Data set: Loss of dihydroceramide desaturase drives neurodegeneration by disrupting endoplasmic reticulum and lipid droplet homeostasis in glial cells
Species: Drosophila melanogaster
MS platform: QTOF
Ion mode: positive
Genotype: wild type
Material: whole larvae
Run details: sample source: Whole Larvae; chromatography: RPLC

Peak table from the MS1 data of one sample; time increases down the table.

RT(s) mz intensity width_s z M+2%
547 537.149 1.9e3 6 1 43
547 575.105 1.6e3 6 1 47
548 371.101 9.6e3 5 1 22
548 223.064 2.3e3 5 - -
548 559.132 1.4e3 5 - -
549 440.860 3.1e3 347 - -
550 584.423 1.8e3 6 1 -
550 535.401 6.5e3 6 2 -
550 642.515 1.4e3 7 - -
551 1052.765 1.7e3 6 1 -
553 453.228 2.1e3 79 - -
557 513.389 4.9e3 5 2 -
558 1008.739 2.4e3 6 1 24
558 598.489 1.5e3 7 1 -
562 491.877 2.0e3 6 - -
564 491.375 4.2e3 6 - -
564 964.714 2.3e3 7 1 -
564 355.242 1.7e3 105 - -
564 456.830 1.4e3 92 - -
566 554.463 2.0e3 6 - -
570 920.687 2.5e3 6 1 -
570 469.362 2.4e3 6 2 -
571 482.418 2.0e3 9 - -
574 618.487 2.2e3 6 1 -
574 387.304 1.7e3 6 1 -
574 539.349 6.9e3 6 1 11
574 517.367 4.1e3 6 1 -
574 241.222 3.7e3 103 - -
575 555.323 1.4e3 7 1 -
576 876.662 2.7e3 7 1 -
576 510.437 1.8e3 6 1 -
577 228.197 2.8e3 7 - -
577 447.349 1.6e3 8 - -
578 408.309 1.9e3 6 - -
578 430.365 1.4e3 7 1 -
578 487.447 2.0e3 6 1 -
579 424.283 1.7e3 5 - -
583 439.213 1.7e3 75 - -
584 832.635 3.1e3 6 1 -
585 455.335 1.4e3 7 - -
586 411.327 2.5e3 6 - -
586 466.410 2.2e3 6 1 -
590 788.609 3.0e3 6 1 -
592 227.207 1.7e3 84 - -
593 543.382 4.2e3 6 - -
593 581.338 1.7e3 7 1 -
593 413.321 1.5e3 7 1 -
594 565.365 7.1e3 6 1 10
594 644.502 1.8e3 7 1 -
595 544.386 1.4e3 7 1 -
596 225.209 4.1e3 105 - -
596 654.331 1.6e3 6 - -
596 738.426 1.9e3 6 1 -
598 422.384 1.6e3 7 - -
598 744.583 2.2e3 7 1 -
601 584.423 1.5e3 7 - -
603 873.488 1.8e3 6 1 -
603 236.903 1.5e3 50 - -
604 458.421 2.5e3 6 1 -
607 700.556 2.7e3 5 - -
607 123.091 1.9e3 35 - -
609 453.319 1.4e3 5 - -
610 471.309 1.5e3 7 - -
611 450.379 2.3e3 9 1 -
612 791.562 1.5e3 5 2 -
614 399.209 1.7e3 113 - -
616 656.531 2.0e3 6 1 -
616 769.548 2.1e3 6 2 -
619 1598.053 2.6e3 7 - -
619 458.420 2.0e3 7 1 -
620 1279.045 4.4e3 9 1 -
620 1600.557 1.9e3 8 - -
620 1283.444 1.7e3 8 1 -
620 1279.647 5.2e3 7 - -
620 1279.847 4.2e3 8 - -
620 1604.803 4.0e3 8 - -
620 1602.811 3.4e3 7 2 -
620 1609.795 1.6e3 6 - -
621 1279.246 5.6e3 7 1 -
621 747.535 3.1e3 6 1 -
621 1605.052 2.8e3 9 1 -
621 1284.043 2.2e3 8 - -
621 1284.243 1.6e3 9 - -
621 84.081 1.4e3 3 - -
621 1598.303 8.6e3 8 2 -
621 1283.843 2.6e3 7 - -
621 1278.845 2.0e3 8 - -
622 1279.446 5.5e3 9 1 -
622 1604.553 4.3e3 8 1 -
622 1283.643 2.4e3 9 1 -
622 1602.559 1.7e3 9 2 -
622 1609.545 1.4e3 7 2 -
622 748.036 2.3e3 7 - -
623 1605.302 1.7e3 10 - -
623 113.081 1.7e3 91 - -
623 1610.297 1.6e3 7 - -
623 288.914 1.6e3 49 - -
625 612.505 1.9e3 5 1 -
625 304.888 1.3e3 29 - -
627 725.521 3.6e3 7 2 -
627 264.899 1.8e3 39 - -
629 470.421 6.5e3 8 1 -
630 369.257 2.4e3 9 - -
631 703.509 4.5e3 7 2 -
633 899.504 2.8e3 7 - -
633 568.478 1.7e3 6 - -
635 681.997 4.0e3 6 2 -
636 681.495 5.5e3 6 1 -
637 395.332 1.4e3 6 1 -
637 359.316 2.1e3 7 1 -
637 739.606 1.7e3 4 1 -
637 397.272 1.7e3 6 - -
638 747.592 4.6e3 5 1 13
638 381.298 2.6e3 5 1 -
638 317.241 2.8e3 102 - -
638 763.567 2.0e3 5 1 39
638 341.305 1.9e3 6 - -
638 458.420 1.3e3 6 - -
639 462.844 1.7e3 191 - -
641 659.483 5.4e3 7 2 -
642 1084.943 1.6e3 8 3 -
642 1086.281 1.5e3 6 - -
642 81.912 1.5e3 9 - -
643 310.311 4.8e3 7 1 -
643 113.079 1.4e3 3 - -
645 227.207 1.5e3 11 - -
645 524.452 1.3e3 6 1 -
646 468.441 3.8e3 7 1 -
647 637.469 6.1e3 7 2 -
650 288.914 1.5e3 17 - -
652 303.225 1.3e3 22 - -
652 615.457 6.3e3 6 2 -
654 606.469 1.5e3 22 - -
656 480.426 1.4e3 7 - -
656 202.925 1.8e3 17 - -
657 798.699 1.9e3 3 - -
657 220.935 8.0e3 386 - -
657 595.207 1.9e3 12 - -
658 593.443 5.5e3 7 2 -
658 296.259 4.0e3 12 - -
658 280.264 3.7e3 10 - -
658 428.294 2.0e3 8 - -
659 784.667 5.8e3 8 - -
659 391.284 4.9e3 10 - -
659 557.249 3.9e3 8 1 21
659 579.234 3.7e3 10 1 -
659 573.226 2.4e3 9 1 -
659 449.280 1.8e3 8 - -
659 953.516 1.4e3 7 1 -
660 403.233 4.9e3 11 1 -
660 725.610 1.9e3 7 1 -
660 95.085 1.4e3 11 - -
660 341.305 9.4e3 6 1 -
660 762.569 4.0e3 6 - -
660 801.576 3.5e3 5 1 18
660 625.588 3.0e3 13 - -
660 511.254 2.9e3 9 1 -
660 782.666 2.9e3 8 - -
660 785.599 2.7e3 6 - -
660 786.601 2.2e3 5 1 32
660 123.086 1.7e3 4 - -
660 285.281 1.7e3 6 - -
660 228.196 1.6e3 8 - -
661 397.272 6.6e3 11 1 16
661 267.268 6.3e3 7 1 -
661 427.291 5.2e3 8 - -
661 768.650 3.1e3 7 - -
661 284.295 1.7e3 11 - -
661 827.733 1.5e3 10 1 -
661 276.196 1.4e3 9 - -
661 495.275 1.4e3 7 - -
661 443.268 4.4e3 9 1 14
661 149.024 2.5e3 9 - -
661 966.630 2.3e3 5 1 -
661 785.670 1.8e3 8 1 -
662 601.225 4.4e3 11 - -
662 672.460 2.0e3 7 1 -
662 931.535 1.3e3 7 1 -
662 812.715 3.0e3 10 1 -
663 826.731 3.0e3 10 - -
663 925.520 2.7e3 6 1 25
663 392.288 1.4e3 11 - -
663 371.317 1.3e3 12 - -
663 320.256 2.3e3 13 - -
663 626.590 1.5e3 12 - -
664 571.430 5.5e3 6 2 -
665 318.241 2.2e3 16 1 -
665 585.430 1.6e3 8 - -
666 425.214 2.8e3 11 1 -
667 647.569 1.6e3 20 - -
670 549.416 5.2e3 6 2 -
671 1080.798 1.5e3 6 - -
672 336.326 3.8e3 6 1 -
675 580.397 1.6e3 7 - -
675 241.222 3.0e3 104 - -
675 527.905 2.4e3 7 - -
676 1089.889 1.4e3 12 - -
676 1036.771 1.8e3 6 1 -
677 527.404 4.3e3 7 1 -
677 655.205 3.8e3 6 1 54
677 371.101 2.6e3 5 1 -
677 649.124 2.2e3 6 1 59
677 633.150 1.9e3 4 1 48
678 214.919 1.4e3 46 - -
678 439.213 1.4e3 83 - -
679 105.954 2.0e3 15 - -
680 368.425 3.8e3 127 - -
680 90.119 1.6e3 15 - -
682 992.744 2.1e3 6 - -
683 505.390 3.1e3 8 2 -
685 681.650 1.6e3 6 - -
687 242.918 4.4e3 137 - -
687 136.112 2.0e3 215 - -
687 239.225 8.0e3 132 - -
688 458.421 5.7e3 7 1 -
688 288.916 1.7e3 39 - -
688 635.490 1.8e3 29 1 -
689 227.207 1.6e3 74 - -
690 483.378 2.3e3 6 2 -
690 948.718 2.1e3 6 1 -
691 650.466 2.0e3 6 - -
692 649.463 7.4e3 9 - -
694 266.244 2.1e3 79 - -
694 584.423 1.6e3 6 - -
694 585.429 1.8e3 7 1 -
695 904.693 2.8e3 6 1 -
695 493.411 1.8e3 7 - -
696 429.240 2.0e3 7 - -
697 492.405 4.9e3 7 - -
697 478.389 3.4e3 7 1 -
697 149.023 3.0e3 7 - -
697 129.102 1.5e3 24 - -
697 391.284 7.2e3 7 1 -
697 395.331 2.7e3 7 1 -
697 461.364 1.6e3 7 - -
698 413.266 5.0e3 7 1 -
699 665.012 1.7e3 26 - -
701 225.209 4.0e3 103 - -
701 64.006 1.4e3 21 - -
702 637.465 1.9e3 9 - -
702 664.511 1.9e3 25 - -
704 636.460 3.1e3 7 - -
704 606.413 2.7e3 7 - -
705 369.257 2.4e3 77 - -
705 860.667 2.2e3 8 1 -
706 127.073 2.1e3 73 - -
706 118.150 1.4e3 12 - -
707 240.229 1.5e3 108 - -
708 355.242 1.8e3 70 - -
710 393.298 2.6e3 7 - -
710 545.399 1.4e3 7 1 -
711 567.380 3.3e3 6 1 -
711 816.641 3.0e3 7 1 -
711 371.316 2.6e3 6 - -
711 901.519 1.6e3 6 1 -
712 167.155 1.5e3 3 - -
715 104.107 1.7e3 36 - -
716 453.229 1.6e3 61 - -
716 694.033 2.0e3 18 - -
719 693.532 1.8e3 26 - -
720 971.564 3.9e3 6 1 30
720 606.413 2.8e3 7 1 -
720 955.591 2.6e3 5 1 24
720 772.614 2.5e3 7 1 -
721 950.635 4.1e3 6 1 23
721 493.424 2.4e3 7 1 -
721 696.457 1.9e3 7 1 -
723 458.420 2.7e3 7 - -
725 876.320 2.4e3 14 - -
726 1095.398 5.3e3 15 - -
726 876.521 1.4e3 8 - -
727 1094.396 3.2e3 12 - -
727 728.588 2.3e3 7 - -
728 1094.897 9.1e3 12 1 -
728 1094.646 6.8e3 13 2 -
728 876.119 2.2e3 9 - -
728 288.917 1.5e3 42 - -
729 875.919 2.1e3 9 - -
729 701.494 1.3e3 6 - -
729 152.107 1.4e3 14 - -
730 662.476 3.4e3 11 - -
731 700.491 2.3e3 10 - -
731 456.347 1.5e3 57 - -
731 568.192 1.7e3 6 - -
733 538.145 2.5e3 6 - -
734 723.054 1.9e3 10 - -
735 632.428 2.1e3 8 1 -
735 780.480 1.7e3 7 - -
737 696.457 3.2e3 7 1 -
737 927.536 1.3e3 5 - -
738 722.552 2.1e3 10 - -
738 873.487 2.1e3 6 1 -
738 519.440 1.7e3 6 - -
739 684.561 2.0e3 7 1 -
739 540.428 3.2e3 7 1 -
740 123.091 1.9e3 70 - -
743 694.399 9.0e3 6 1 10
743 736.446 1.6e3 5 1 -
744 64.006 1.4e3 32 - -
745 551.425 5.5e3 8 1 -
748 662.475 6.3e3 10 1 -
749 640.535 1.6e3 8 1 -
750 632.428 4.5e3 7 1 12
751 700.491 5.5e3 7 1 -
751 538.146 1.4e3 6 - -
751 751.573 2.5e3 13 - -
752 545.456 2.4e3 6 1 -
753 822.513 2.5e3 6 - -
753 827.467 1.4e3 6 1 -
754 146.165 4.2e3 189 - -
754 101.115 2.1e3 47 - -
755 752.075 1.6e3 17 - -
756 326.378 1.4e3 60 - -
757 726.507 3.1e3 8 - -
757 226.952 1.4e3 75 - -
758 672.457 5.9e3 6 1 -
759 596.509 1.8e3 7 - -
762 899.505 2.4e3 6 1 -
766 632.429 4.0e3 7 1 -
767 783.925 1.7e3 8 2 -
767 780.594 1.5e3 19 1 -
769 571.472 7.6e3 7 1 -
769 781.096 1.6e3 12 - -
769 848.528 8.7e3 6 1 16
769 831.501 4.5e3 6 1 19
770 853.483 5.2e3 6 1 19
770 875.464 2.1e3 7 1 -
771 726.507 7.1e3 7 1 -
771 360.324 3.1e3 7 1 -
772 675.676 6.6e3 5 - -
772 321.316 1.9e3 6 - -
772 376.298 1.3e3 8 1 -
773 605.465 1.8e3 7 1 -
775 766.460 1.7e3 7 1 -
776 714.447 1.5e3 6 1 -
776 874.436 1.7e3 9 - -
784 303.226 1.5e3 70 - -
784 752.522 1.5e3 6 - -
784 925.520 1.5e3 5 1 -
785 729.224 3.2e3 6 - -
786 730.224 2.5e3 6 1 29
786 90.976 1.5e3 19 - -
786 288.918 1.5e3 48 - -
787 630.410 2.4e3 6 1 -
789 688.491 3.5e3 11 1 -
790 476.407 1.7e3 7 - -
791 857.517 1.9e3 6 1 -
791 874.544 3.6e3 6 1 20
792 879.499 2.3e3 6 1 -
792 597.488 1.9e3 6 1 -
793 939.595 5.0e3 6 1 27
793 934.640 7.6e3 5 1 21
794 664.492 6.3e3 8 1 -
794 975.665 1.6e3 5 1 -
795 803.467 6.5e3 6 1 16
795 642.436 1.8e3 6 - -
796 781.486 5.5e3 6 - -
796 798.512 4.1e3 6 1 17
796 825.449 2.5e3 7 1 -
797 714.506 4.4e3 17 1 -
797 684.461 1.6e3 6 - -
797 760.512 2.7e3 6 1 -
798 571.469 1.8e3 6 1 -
800 740.462 4.7e3 6 1 16
800 782.492 3.7e3 10 1 16
800 792.475 2.4e3 8 - -
800 874.435 2.3e3 7 1 -
800 834.448 2.0e3 6 1 -
801 714.447 7.1e3 5 1 19
801 734.544 3.5e3 5 1 -
801 766.462 3.4e3 7 - -
801 760.559 2.5e3 6 1 -
801 783.451 2.1e3 6 - -
801 860.463 1.6e3 7 - -
801 900.451 1.5e3 10 - -
801 896.418 1.5e3 7 1 -
802 778.538 3.5e3 5 1 -
803 767.464 1.6e3 7 - -
805 706.465 3.3e3 6 1 -
806 441.298 6.1e3 61 - -
807 160.181 3.1e3 132 - -
807 57.070 1.9e3 45 - -
807 477.361 2.5e3 8 - -
809 131.163 2.8e3 207 - -
809 1005.445 1.3e3 10 1 -
810 845.453 2.0e3 11 1 -
810 506.420 3.1e3 78 1 -
810 1027.428 1.9e3 7 1 -
810 1049.408 1.5e3 8 - -
811 419.316 7.4e3 69 - -
811 851.465 5.4e3 11 1 16
812 520.436 4.2e3 75 - -
812 919.451 1.4e3 8 - -
812 740.521 9.9e3 7 1 13
812 762.504 1.8e3 5 1 -
813 463.353 1.5e3 45 - -
813 512.467 1.4e3 7 - -
813 420.320 2.6e3 65 - -
814 656.426 3.2e3 15 1 -
814 831.607 2.1e3 6 1 -
